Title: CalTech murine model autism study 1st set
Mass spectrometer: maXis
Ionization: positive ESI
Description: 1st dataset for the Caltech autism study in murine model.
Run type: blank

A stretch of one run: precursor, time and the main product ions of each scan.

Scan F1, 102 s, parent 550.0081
#;m/e;Abund
1;526.992;1000
2;527.494;225
3;115.959;170
4;451.966;103
5;395.486;96
6;364.929;91
7;547.043;91
8;131.980;89
9;134.970;86
10;527.903;79
11;274.971;77
12;540.235;77
13;90.049;74
14;519.528;74
15;497.730;72
16;373.233;69
17;544.709;69
18;256.876;67

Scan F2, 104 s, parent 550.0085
#;m/e;Abund
1;526.993;1000
2;527.494;314
3;538.498;186
4;133.971;136
5;519.499;87
6;526.003;84
7;531.502;83
8;548.277;80
9;527.990;64
10;115.960;61
11;547.763;58
12;540.567;54
13;547.790;54
14;160.098;51
15;321.938;46
16;475.253;46
17;363.432;45
18;481.937;43

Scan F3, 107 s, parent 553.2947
#;m/e;Abund
1;553.292;1000
2;526.996;651
3;527.493;589
4;537.001;259
5;129.103;206
6;115.963;162
7;247.919;156
8;471.495;153
9;321.932;150
10;133.967;140
11;421.174;134
12;537.506;134
13;285.159;125
14;521.254;125
15;550.221;125
16;237.930;115
17;283.130;115
18;372.944;115

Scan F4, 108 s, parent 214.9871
#;m/e;Abund
1;191.972;1000
2;132.957;627
3;173.984;478
4;155.977;417
5;131.930;339
6;150.971;305
7;210.996;241
8;192.975;237
9;149.939;217
10;155.959;153
11;209.985;139
12;153.974;125
13;204.056;122
14;197.123;119
15;184.026;108
16;209.961;102
17;160.970;98
18;171.958;98

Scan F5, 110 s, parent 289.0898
#;m/e;Abund
1;289.089;1000
2;245.041;144
3;178.940;137
4;205.990;133
5;207.029;133
6;204.008;108
7;189.011;104
8;188.991;97
9;124.086;94
10;251.149;94
11;204.852;86
12;153.003;79
13;258.047;79
14;260.904;79
15;173.094;76
16;247.051;72
17;129.103;65
18;218.031;65

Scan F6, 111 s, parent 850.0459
#;m/e;Abund
1;808.005;1000
2;850.057;365
3;698.349;147
4;809.011;113
5;278.119;105
6;495.854;97
7;249.989;92
8;655.964;92
9;318.766;89
10;411.940;89
11;436.124;89
12;675.978;87
13;683.820;87
14;841.433;87
15;691.013;81
16;721.225;81
17;310.842;79
18;797.296;79

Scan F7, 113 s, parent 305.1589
#;m/e;Abund
1;305.156;1000
2;213.856;109
3;289.902;107
4;209.090;101
5;110.073;96
6;300.065;90
7;87.045;76
8;237.011;74
9;250.873;74
10;243.002;71
11;263.033;71
12;183.029;68
13;145.058;66
14;172.870;66
15;224.908;66
16;260.936;66
17;212.975;63
18;244.020;57

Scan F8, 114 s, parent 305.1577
#;m/e;Abund
1;305.155;1000
2;298.947;106
3;272.992;81
4;273.139;74
5;218.049;72
6;141.103;66
7;259.997;66
8;190.095;62
9;264.058;57
10;176.024;55
11;257.113;55
12;262.919;55
13;273.090;55
14;303.229;55
15;267.051;53
16;170.113;51
17;213.053;51
18;231.095;51

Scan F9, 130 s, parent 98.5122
#;m/e;Abund
1;87.004;1000
2;96.011;866
3;97.008;194
4;78.001;161

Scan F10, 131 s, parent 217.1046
#;m/e;Abund
1;217.102;1000
2;155.979;174
3;115.954;137
4;101.060;118
5;155.067;106
6;204.054;106
7;146.050;96
8;132.954;90
9;146.917;90
10;172.998;90
11;151.938;84
12;110.968;81
13;117.065;81
14;193.006;78
15;188.091;75
16;83.969;71
17;173.979;68
18;186.007;68

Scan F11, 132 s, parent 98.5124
#;m/e;Abund
1;87.005;1000
2;96.009;546
3;87.121;128
4;86.007;112

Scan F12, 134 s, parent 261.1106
#;m/e;Abund
1;261.108;1000
2;195.018;197
3;219.025;164
4;176.032;120
5;119.057;113
6;242.118;106
7;237.107;102
8;117.071;95
9;208.888;84
10;192.992;80
11;237.028;69
12;167.024;62
13;240.823;47
14;205.939;40
